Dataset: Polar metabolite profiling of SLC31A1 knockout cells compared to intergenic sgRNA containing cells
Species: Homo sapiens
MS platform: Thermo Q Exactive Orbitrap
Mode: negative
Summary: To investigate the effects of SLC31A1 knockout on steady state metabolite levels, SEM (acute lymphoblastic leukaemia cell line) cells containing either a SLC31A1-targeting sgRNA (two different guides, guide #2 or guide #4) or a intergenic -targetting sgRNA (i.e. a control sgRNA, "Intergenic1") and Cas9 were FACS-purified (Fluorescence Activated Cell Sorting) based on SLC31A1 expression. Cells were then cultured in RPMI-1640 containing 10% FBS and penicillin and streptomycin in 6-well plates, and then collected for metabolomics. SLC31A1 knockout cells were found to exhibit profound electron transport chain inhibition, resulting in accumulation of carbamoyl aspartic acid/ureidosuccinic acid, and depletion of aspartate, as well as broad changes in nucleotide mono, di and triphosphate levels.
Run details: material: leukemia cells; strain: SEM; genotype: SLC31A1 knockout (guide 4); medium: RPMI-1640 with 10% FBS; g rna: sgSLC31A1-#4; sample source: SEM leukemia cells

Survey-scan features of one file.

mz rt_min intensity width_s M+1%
352.982 11.81 2.7e5 10 -
390.981 11.81 2.4e5 9 -
450.089 11.81 2.3e5 6 -
448.969 11.81 2.3e5 7 -
308.062 11.81 2.2e5 14 -
370.992 11.81 1.9e5 7 -
367.051 11.81 1.8e5 10 -
495.043 11.81 1.8e5 7 -
426.057 11.82 2.0e6 7 -
441.050 11.82 6.4e5 12 -
251.041 11.82 6.3e5 9 -
443.014 11.82 6.1e5 10 -
396.047 11.82 5.6e5 7 -
497.059 11.82 5.4e5 7 -
276.072 11.82 5.1e5 10 -
88.983 11.82 4.5e5 17 -
282.993 11.82 4.1e5 8 -
88.982 11.82 3.3e5 15 -
383.064 11.82 2.6e5 7 -
485.059 11.82 1.9e5 6 -
539.000 11.82 1.9e5 8 -
261.061 11.82 1.8e5 12 -
100.988 11.84 1.5e6 12 -
87.009 11.84 1.2e6 6 -
173.026 11.84 2.4e5 14 -
413.003 11.84 1.8e5 6 -
233.011 11.86 2.1e6 19 8
303.999 11.86 1.5e6 8 -
338.966 11.86 6.9e5 20 -
416.943 11.86 5.0e5 8 -
320.956 11.86 4.7e5 7 -
161.026 11.86 3.7e5 15 -
377.017 11.86 3.2e5 10 -
212.953 11.86 2.5e5 9 -
237.999 11.86 1.8e5 12 -
439.021 11.86 1.8e5 16 -
245.011 11.88 9.5e5 13 14
250.950 11.88 7.9e5 23 -
88.964 11.88 7.4e5 10 -
232.015 11.88 7.2e5 14 -
173.009 11.88 3.5e5 13 -
364.052 11.88 3.2e5 25 -
184.025 11.88 3.2e5 57 -
232.939 11.88 3.1e5 15 -
244.014 11.88 2.8e5 14 -
264.025 11.88 2.3e5 9 -
114.984 11.88 2.3e5 5 -
651.077 11.88 2.2e5 8 -
88.996 11.88 2.2e5 15 -
410.951 11.88 2.1e5 6 -
191.037 11.88 2.1e5 10 -
234.030 11.88 2.0e5 12 -
531.032 11.88 1.9e5 8 -
128.968 11.90 1.3e6 14 14
340.982 11.90 1.1e6 14 12
200.953 11.90 7.7e5 10 -
261.006 11.90 6.2e5 19 -
235.027 11.90 5.9e5 14 -
392.977 11.90 4.8e5 7 -
410.990 11.90 4.4e5 9 -
220.948 11.90 3.6e5 14 -
113.024 11.90 3.4e5 15 -
216.980 11.90 2.9e5 13 -
320.995 11.90 2.0e5 13 -
516.940 11.90 2.0e5 6 -
400.948 11.90 1.6e5 5 -
132.995 11.92 2.4e6 10 -
149.954 11.92 1.6e6 13 -
276.004 11.92 7.4e5 13 -
388.949 11.92 6.4e5 15 20
131.999 11.92 6.2e5 10 -
203.983 11.92 6.2e5 10 -
310.971 11.92 4.9e5 13 -
292.960 11.92 4.1e5 12 -
155.947 11.92 4.1e5 15 -
158.009 11.92 3.1e5 9 -
321.008 11.92 2.1e5 20 -
278.015 11.92 1.7e5 21 -
204.980 11.94 2.3e6 12 -
290.948 11.94 1.8e6 9 16
227.931 11.94 3.5e5 15 23
228.929 11.94 3.5e5 12 -
292.924 11.94 2.7e5 7 -
186.969 11.94 2.6e5 12 -
136.936 11.94 2.6e5 12 -
206.960 11.94 1.8e5 17 -
260.010 11.94 1.7e5 16 -
303.072 11.94 1.6e5 6 -
202.950 11.94 1.6e5 5 -
89.010 11.96 1.1e6 12 -
202.941 11.96 4.7e5 13 -
88.992 11.96 3.4e5 16 -
114.984 11.96 3.2e5 9 -
156.944 11.96 2.7e5 14 -
88.997 11.96 2.2e5 13 -
88.992 11.98 7.5e5 13 -
150.959 11.98 4.0e5 12 -
298.899 11.98 3.4e5 13 -
336.057 12.00 5.9e5 30 29
617.154 12.00 5.9e5 10 20
110.970 12.00 4.3e5 20 -
200.965 12.00 3.7e5 19 -
88.967 12.00 3.7e5 8 -
144.946 12.00 2.0e5 13 -
153.990 12.00 1.9e5 10 -
328.927 12.02 1.2e6 19 11
89.010 12.02 5.9e5 15 -
197.974 12.02 3.7e5 57 -
236.041 12.02 3.2e5 12 -
308.072 12.02 2.3e5 14 -
88.980 12.02 1.9e5 14 -
594.926 12.04 3.7e5 10 -
362.993 12.04 2.9e5 176 -
232.925 12.04 2.8e5 10 -
494.079 12.04 1.9e5 10 -
242.031 12.06 4.9e5 17 -
504.929 12.06 4.0e5 13 -
334.022 12.06 3.6e5 10 24
402.995 12.06 2.2e5 12 -
565.087 12.06 1.9e5 17 -
88.998 12.06 1.6e5 12 -
115.004 12.08 1.7e6 12 -
288.036 12.08 2.9e5 44 -
282.957 12.08 2.0e5 16 -
170.010 12.09 2.0e5 51 -
210.972 12.11 1.3e6 17 -
270.939 12.11 6.2e5 23 -
209.976 12.11 3.0e5 16 -
276.036 12.13 2.0e6 14 10
288.950 12.13 1.4e6 38 -
442.017 12.13 4.2e5 12 -
363.093 12.13 2.8e5 13 -
425.094 12.13 2.7e5 15 -
366.927 12.13 2.3e5 40 -
241.994 12.13 2.2e5 14 -
348.917 12.13 1.9e5 21 -
124.003 12.15 2.3e5 14 -
287.953 12.17 3.8e5 14 -
231.051 12.17 3.0e5 12 -
251.041 12.19 7.0e5 16 -
231.015 12.19 5.7e5 26 -
227.020 12.19 4.9e5 15 -
235.010 12.19 2.8e5 10 -
262.057 12.19 2.8e5 14 -
304.039 12.19 2.1e5 6 -
289.949 12.19 1.7e5 41 -
447.078 12.19 1.6e5 33 -
380.084 12.21 8.8e5 13 14
99.009 12.21 7.8e5 19 -
140.983 12.21 7.4e5 9 -
170.994 12.21 3.9e5 10 -
336.094 12.21 3.3e5 10 -
246.062 12.21 2.9e5 16 -
292.067 12.21 2.6e5 16 -
264.036 12.21 2.1e5 12 -
396.971 12.21 2.1e5 48 -
167.994 12.21 1.6e5 37 -
313.004 12.23 1.8e6 55 -
96.960 12.23 1.1e6 10 -
351.038 12.23 7.3e5 10 11
214.036 12.23 7.0e5 10 -
124.003 12.23 2.7e5 9 -
196.025 12.23 2.5e5 20 -
389.985 12.23 2.2e5 12 -
350.042 12.23 2.2e5 8 -
477.069 12.23 1.9e5 20 -
304.982 12.23 1.8e5 9 -
318.047 12.25 2.1e6 12 13
274.057 12.25 9.1e5 12 11
131.035 12.25 8.9e5 12 -
287.004 12.25 5.1e5 10 -
282.993 12.25 4.5e5 43 -
367.052 12.25 4.4e5 29 -
287.041 12.25 4.3e5 59 -
243.051 12.25 2.7e5 20 -
423.022 12.25 2.1e5 24 -
439.053 12.27 2.0e5 16 -
189.040 12.27 1.8e5 14 -
272.041 12.29 1.4e6 13 11
173.009 12.29 1.3e6 14 -
215.020 12.29 1.0e6 14 12
154.014 12.29 9.6e5 20 -
174.041 12.29 6.9e5 14 -
85.029 12.29 4.5e5 26 -
108.004 12.29 4.3e5 21 -
247.046 12.29 4.0e5 26 -
313.019 12.29 3.6e5 29 -
139.004 12.29 2.5e5 14 -
75.009 12.31 8.6e5 7 -
198.004 12.31 6.8e5 16 -
270.010 12.31 3.3e5 12 -
197.911 12.31 2.9e5 24 -
186.005 12.31 2.6e5 20 -
164.983 12.31 2.1e5 12 -
203.020 12.33 2.2e6 13 8
278.052 12.33 3.6e5 15 -
338.989 12.33 2.8e5 13 -
423.078 12.33 2.7e5 45 -
111.009 12.35 1.3e6 20 8
234.026 12.35 4.3e5 15 -
